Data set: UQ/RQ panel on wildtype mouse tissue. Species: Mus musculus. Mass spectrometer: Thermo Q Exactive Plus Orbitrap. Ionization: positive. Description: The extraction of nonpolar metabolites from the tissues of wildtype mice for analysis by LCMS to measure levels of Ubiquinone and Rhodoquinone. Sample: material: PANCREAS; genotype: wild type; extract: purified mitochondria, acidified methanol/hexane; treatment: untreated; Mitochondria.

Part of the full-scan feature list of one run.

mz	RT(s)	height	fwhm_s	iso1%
638.650	356	3.8e4	27	43
900.750	356	2.8e4	29	-
664.658	356	2.5e4	11	-
758.741	356	2.3e4	6	62
948.778	356	2.3e4	10	66
848.666	356	2.2e4	4	-
610.622	358	8.3e4	30	-
869.723	358	2.3e4	13	-
780.659	358	3.3e4	6	-
781.655	358	3.0e4	5	-
812.648	359	2.2e4	6	-
797.637	359	4.0e4	4	-
871.750	359	3.1e4	9	-
924.791	359	2.4e4	10	-
829.648	359	2.3e4	5	80
832.645	359	2.3e4	16	-
774.435	359	2.3e4	8	-
901.737	361	3.0e4	18	-
601.466	361	2.3e4	49	-
917.687	361	2.2e4	6	-
642.510	361	3.4e4	92	-
631.624	361	3.0e4	6	-
902.707	361	2.4e4	9	-
794.644	362	8.3e4	6	-
871.749	362	4.0e4	9	-
750.514	362	2.4e4	13	-
767.536	363	2.5e4	19	-
870.746	364	5.4e4	14	-
760.474	365	3.1e4	9	70
792.722	365	2.2e4	7	-
892.664	366	3.6e4	9	-
893.682	366	2.7e4	14	-
797.659	366	2.3e4	9	-
796.671	367	3.0e4	12	-
661.505	367	2.5e4	67	-
811.708	367	2.3e4	6	-
752.637	369	5.6e4	5	73
897.745	369	2.4e4	14	-
774.435	369	2.2e4	4	-
794.645	370	6.5e4	5	-
610.512	370	2.4e4	6	-
770.569	372	2.3e4	20	-
625.400	373	3.5e4	132	-
631.623	373	3.2e4	5	-
922.739	373	2.6e4	9	-
921.728	373	2.5e4	13	-
896.737	373	2.3e4	14	-
835.573	373	2.3e4	54	-
687.388	374	2.2e4	14	-
810.567	374	3.9e4	4	50
767.526	376	2.2e4	6	-
907.647	377	2.3e4	17	-
893.695	377	2.2e4	14	-
605.415	377	2.2e4	44	-
810.575	377	4.2e4	8	-
767.534	377	2.4e4	87	-
908.756	378	2.6e4	10	76
876.667	382	8.3e4	8	60
638.652	382	2.9e4	11	-
924.801	383	2.5e4	14	-
896.770	385	2.8e4	6	-
610.625	385	6.8e4	6	45
631.640	385	3.5e4	17	-
642.500	385	2.8e4	8	-
771.645	386	3.5e4	8	64
897.765	386	2.8e4	9	-
739.697	386	2.5e4	8	40
734.741	387	3.8e4	9	63
903.734	388	3.3e4	9	75
920.696	388	3.0e4	25	-
919.708	389	4.4e4	9	-
714.595	389	3.9e4	9	50
893.690	389	3.9e4	12	58
872.774	390	7.1e4	7	61
846.763	390	3.1e4	13	55
820.742	392	3.8e4	9	65
825.696	393	2.4e4	12	-
742.623	393	4.4e4	12	47
794.741	393	2.3e4	6	79
613.611	394	6.6e4	10	-
692.610	394	2.8e4	7	-
792.562	394	2.8e4	12	-
642.508	395	2.3e4	22	-
692.616	396	3.5e4	25	-
812.679	396	2.8e4	26	-
811.692	397	7.2e4	33	-
636.597	398	5.1e4	8	-
626.576	400	4.0e4	25	45
637.592	400	2.8e4	6	-
879.602	400	2.7e4	18	-
744.572	400	2.4e4	61	-
687.387	400	2.3e4	6	-
869.697	400	2.3e4	4	-
642.603	402	3.9e4	26	23
608.603	403	4.3e4	12	-
753.514	403	2.8e4	37	-
611.588	403	6.8e4	7	-
636.587	403	6.0e4	14	-
631.623	403	3.1e4	16	-
654.607	406	7.0e4	37	44
611.579	406	6.9e4	20	-
670.625	406	6.6e4	39	-
608.618	406	4.3e4	10	-
929.721	406	2.3e4	6	76
637.602	408	3.1e4	11	-
694.633	408	7.8e4	38	45
796.528	408	3.8e4	125	-
609.603	408	3.3e4	20	-
604.618	409	2.4e4	33	-
686.400	410	4.3e4	10	-
746.566	411	2.2e4	33	-
737.552	412	3.7e4	117	-
611.589	414	6.0e4	8	-
876.714	414	2.9e4	6	76
879.622	415	5.1e4	12	-
631.639	415	3.1e4	5	-
926.813	417	2.3e4	14	-
905.758	419	2.6e4	7	-
900.805	419	6.8e4	7	62
817.457	419	4.4e4	81	-
902.834	419	2.2e4	10	-
895.712	420	6.5e4	9	57
921.725	420	4.4e4	12	71
774.447	420	2.7e4	10	-
765.531	420	2.2e4	7	-
689.530	420	2.2e4	42	-
645.501	420	2.2e4	63	-
879.768	420	2.2e4	5	76
923.761	421	2.4e4	15	-
732.556	422	3.1e4	225	-
870.705	422	3.0e4	11	69
876.809	422	2.9e4	9	-
611.580	422	6.0e4	8	-
642.501	422	2.8e4	15	-
790.592	422	2.2e4	16	-
880.620	423	4.2e4	17	-
604.610	423	2.7e4	18	-
764.513	423	2.3e4	12	-
661.505	423	2.3e4	37	-
869.696	423	5.5e4	9	-
843.688	423	2.9e4	11	-
637.603	423	2.6e4	12	-
848.774	424	8.1e4	9	61
853.728	424	5.2e4	9	64
701.408	424	2.9e4	18	-
738.511	424	2.4e4	44	-
827.713	425	3.4e4	9	54
822.757	425	5.2e4	9	58
664.625	426	8.2e4	36	52
792.563	426	2.3e4	4	-
601.469	427	2.3e4	61	-
774.438	429	2.7e4	30	33
653.630	429	2.4e4	17	-
836.582	429	2.2e4	20	-
624.599	430	4.4e4	39	-
618.630	430	3.0e4	40	48
796.753	430	2.4e4	7	-
714.647	430	2.2e4	5	52
801.702	430	2.2e4	6	-
753.513	430	2.8e4	47	-
682.634	431	7.6e4	39	48
631.639	431	4.9e4	24	-
642.513	431	3.3e4	54	-
835.573	431	2.3e4	68	-
832.660	432	2.6e4	46	-
776.786	433	2.7e4	10	54
610.613	434	7.2e4	7	-
652.630	435	5.3e4	34	-
881.639	435	2.9e4	15	-
751.523	438	2.3e4	52	-
610.621	441	7.0e4	4	-
793.590	441	2.4e4	31	-
604.616	443	2.5e4	14	-
686.543	443	3.0e4	86	-
635.464	444	3.4e4	110	-
774.447	444	2.4e4	5	-
604.607	445	2.2e4	12	-
836.581	446	2.5e4	22	-
880.623	451	2.4e4	18	-
902.829	457	3.6e4	9	54
923.758	457	3.4e4	10	59
881.769	459	2.9e4	12	60
897.731	459	4.0e4	15	-
898.752	459	2.3e4	14	54
661.500	459	2.3e4	10	-
876.806	460	4.9e4	10	68
610.621	461	6.1e4	3	-
878.821	462	2.4e4	17	-
850.789	463	7.4e4	10	65
855.744	463	5.3e4	10	65
631.549	465	2.2e4	22	-
871.718	467	5.4e4	10	50
921.724	467	2.2e4	31	85
774.446	467	2.2e4	9	40
907.637	468	2.5e4	14	-
863.613	468	2.3e4	26	-
761.592	468	2.3e4	19	-
626.668	470	3.9e4	13	-
824.776	471	4.5e4	10	61
704.517	471	2.5e4	122	-
